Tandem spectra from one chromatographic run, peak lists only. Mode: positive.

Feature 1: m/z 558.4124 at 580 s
mz RelativeIntensity
107.073 5
150.016 3
167.982 4
183.152 4
191.033 4
208.128 3
238.217 4
282.210 4
299.231 3
302.172 24
303.180 5
315.202 3
436.267 4
515.452 3
555.509 4
556.404 3
556.501 4
558.410 100

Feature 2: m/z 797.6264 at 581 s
mz RelativeIntensity
98.060 8
108.045 22
126.054 50
127.058 7
143.080 7
144.062 6
166.085 77
167.092 12
196.066 6
196.096 100
197.097 9
214.109 33
229.084 9
452.333 19
470.343 27
471.343 10
705.526 57
706.512 17

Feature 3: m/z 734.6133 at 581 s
mz RelativeIntensity
116.069 7
158.091 9
175.116 11
308.293 8
379.332 10
380.331 6
397.312 16
399.335 9
411.329 45
412.338 11
413.345 34
414.348 8
425.346 100
426.350 31
427.368 5
439.366 6
590.514 7
734.606 17

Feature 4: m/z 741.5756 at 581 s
mz RelativeIntensity
115.085 2
164.011 3
195.003 3
198.973 3
310.278 3
376.283 61
377.284 11
411.332 5
577.530 2
599.506 3
603.540 5
708.542 2
739.490 25
741.576 100

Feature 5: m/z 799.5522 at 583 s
mz RelativeIntensity
166.090 3
196.097 3
213.050 9
228.071 4
229.081 17
705.523 100
706.526 46
707.522 14
780.548 4
781.538 6

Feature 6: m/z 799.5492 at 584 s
mz RelativeIntensity
126.058 4
135.100 3
196.095 4
213.047 4
214.063 6
215.068 6
228.077 6
229.082 24
281.113 5
296.134 4
705.420 5
705.519 100
705.634 3
706.522 57
707.541 12
799.547 4

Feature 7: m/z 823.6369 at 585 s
mz RelativeIntensity
96.041 5
98.064 5
108.044 17
109.039 4
121.100 6
126.055 39
144.062 5
154.080 7
166.085 39
167.092 15
196.096 100
197.101 18
214.107 35
215.107 8
239.237 5
452.340 13
470.342 19
479.308 6

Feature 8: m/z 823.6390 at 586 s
mz RelativeIntensity
108.044 18
109.101 14
121.094 13
126.052 39
149.095 8
149.134 8
152.150 7
166.085 37
167.084 9
191.110 7
196.095 100
214.108 18
251.094 18
434.327 9
452.353 12
453.337 7
470.350 9
471.332 8

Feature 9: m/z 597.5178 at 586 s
mz RelativeIntensity
95.083 20
109.105 12
115.085 100
116.070 14
117.068 10
226.223 12
254.248 23
268.266 16
305.298 14
324.257 19
333.291 14
337.283 12
338.272 18
341.285 10
351.302 22
352.289 31
369.311 41
597.524 16

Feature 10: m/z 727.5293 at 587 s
mz RelativeIntensity
109.100 100
121.103 54
123.114 73
135.116 55
147.115 84
149.135 73
161.133 59
171.123 50
189.165 49
191.179 54
201.162 55
203.177 67
205.194 56
217.194 81
231.211 51
233.079 80
589.525 47
727.534 73

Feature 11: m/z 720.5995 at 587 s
mz RelativeIntensity
158.093 8
194.998 6
308.287 5
384.297 5
385.313 35
386.324 15
396.315 7
397.319 11
399.328 4
411.330 100
412.336 14
413.346 83
414.346 18
425.353 8
577.518 20
578.517 14
718.618 5
720.606 14

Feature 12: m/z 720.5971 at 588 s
mz RelativeIntensity
158.093 15
175.118 8
195.003 17
308.292 8
368.300 5
385.316 48
386.324 12
394.305 6
396.321 5
397.309 7
411.333 94
412.338 29
413.348 100
414.355 22
425.346 7
577.515 12
578.523 7
720.597 27

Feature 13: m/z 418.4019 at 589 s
mz RelativeIntensity
107.092 72
311.272 100
318.271 30
415.412 43

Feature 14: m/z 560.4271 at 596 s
mz RelativeIntensity
115.964 3
191.140 2
221.221 2
247.121 2
288.144 2
304.181 15
305.038 2
305.192 4
323.248 2
324.257 2
391.162 3
421.218 2
457.269 2
476.385 2
516.313 2
521.543 2
558.541 4
560.426 100

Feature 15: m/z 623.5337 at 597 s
mz RelativeIntensity
115.084 16
116.066 3
351.298 7
352.275 3
369.310 7
393.971 4
475.986 5
477.988 3
540.004 16
558.017 3
622.028 100
623.540 3

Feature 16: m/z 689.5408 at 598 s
mz RelativeIntensity
137.066 65
138.073 6
294.277 29
295.283 8
411.322 15
467.256 11
575.456 12
576.476 8
577.369 22
578.370 7
579.379 48
580.394 9
589.516 8
672.537 9
686.660 7
687.512 10
687.567 12
689.538 100

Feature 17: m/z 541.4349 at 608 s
mz RelativeIntensity
167.993 4
261.121 62
262.122 10
277.774 8
283.271 5
300.113 6
387.257 5
401.276 80
402.278 11
403.279 9
462.920 5
468.403 5
488.481 6
492.527 5
499.427 5
501.907 6
524.503 5
541.429 100

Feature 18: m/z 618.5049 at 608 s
mz RelativeIntensity
279.255 3
348.257 2
362.273 10
363.265 4
393.974 6
455.994 3
475.998 3
477.992 3
505.413 3
519.438 17
520.435 9
521.444 3
540.007 12
558.017 5
615.472 3
616.420 2
616.568 3
618.506 100

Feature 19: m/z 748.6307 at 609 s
mz RelativeIntensity
158.093 10
175.116 14
354.298 3
380.307 4
396.327 7
411.332 16
413.346 100
414.352 25
422.335 4
425.349 25
426.348 8
439.363 51
440.366 18
441.371 3
705.511 5
745.566 16
746.565 18
748.626 17

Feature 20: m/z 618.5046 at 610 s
mz RelativeIntensity
101.072 30
116.091 25
137.068 35
248.924 27
267.995 26
269.934 30
331.952 57
333.954 28
351.960 36
362.258 25
494.087 27
519.442 43
540.002 100
558.015 43
601.521 27
615.582 41
616.483 26
616.592 63

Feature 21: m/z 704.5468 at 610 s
mz RelativeIntensity
115.086 21
137.067 22
245.113 18
276.164 17
286.141 61
304.156 46
322.167 51
350.155 32
411.323 34
434.286 50
449.204 19
462.284 32
463.277 12
563.500 18
589.479 18
701.532 100
702.539 66
704.554 46

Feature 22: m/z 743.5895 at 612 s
mz RelativeIntensity
109.098 4
164.013 4
195.001 13
196.002 4
198.971 5
283.263 6
376.281 16
377.278 5
378.297 25
379.298 7
411.334 3
413.348 4
599.494 4
603.525 7
740.556 4
741.513 17
741.573 7
743.587 100

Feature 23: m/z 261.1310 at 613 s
mz RelativeIntensity
134.071 14
167.075 7
186.049 7
201.068 10
206.157 10
230.871 8
246.219 14
261.129 100

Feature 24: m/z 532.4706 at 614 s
mz RelativeIntensity
98.981 6
101.023 5
132.086 5
162.115 4
232.098 5
254.254 14
255.243 4
264.121 8
268.250 5
276.225 5
277.228 7
284.291 5
329.130 4
456.981 4
501.481 4
529.215 5
529.414 4
532.465 100

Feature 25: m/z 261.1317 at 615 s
mz RelativeIntensity
120.082 13
202.856 13
204.073 7
261.132 100

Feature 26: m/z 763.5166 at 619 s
mz RelativeIntensity
100.115 5
101.070 100
102.076 9
112.080 5
172.120 6
175.117 7
233.233 5
408.320 6
413.342 8
425.348 95
426.350 46
427.362 8
439.367 16
440.368 9
441.226 5
495.257 5
760.608 16
761.628 9

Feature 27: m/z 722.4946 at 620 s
mz RelativeIntensity
413.351 4
495.271 13
551.331 13
552.334 5
607.393 10
608.398 4
663.454 7
685.440 100
686.445 4

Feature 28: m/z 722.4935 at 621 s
mz RelativeIntensity
413.343 6
495.262 11
551.322 11
552.333 3
607.387 6
608.390 3
663.450 5
685.434 100
686.434 3

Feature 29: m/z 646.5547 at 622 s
mz RelativeIntensity
115.085 9
137.066 6
282.278 3
350.268 8
351.273 4
351.293 3
364.282 100
365.288 22
366.290 4
378.299 5
387.317 3
644.609 3
646.558 37

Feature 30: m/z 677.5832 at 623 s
mz RelativeIntensity
115.085 100
116.068 30
137.067 17
159.075 10
349.283 17
367.295 18
368.282 19
377.321 24
378.296 16
385.309 49
395.330 14
403.315 24
411.355 16
413.337 11
495.261 16
551.321 13
674.545 11
675.531 30

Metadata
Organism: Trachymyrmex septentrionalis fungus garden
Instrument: maXis
Preparation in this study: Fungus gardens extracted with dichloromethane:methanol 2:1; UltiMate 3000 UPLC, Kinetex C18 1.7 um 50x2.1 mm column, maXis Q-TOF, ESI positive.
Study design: Fungus garden extracts from Trachymyrmex septentrionalis ant colonies were profiled by LC-MS/MS to test an ion identity networking workflow. The design is observational across colonies, with methanol blanks and a standard mix.
Extract: dichloromethane-methanol 2:1
Method: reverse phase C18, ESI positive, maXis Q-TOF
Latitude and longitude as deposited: 34.92 N, 79.35 W
Material: fungus garden
Project: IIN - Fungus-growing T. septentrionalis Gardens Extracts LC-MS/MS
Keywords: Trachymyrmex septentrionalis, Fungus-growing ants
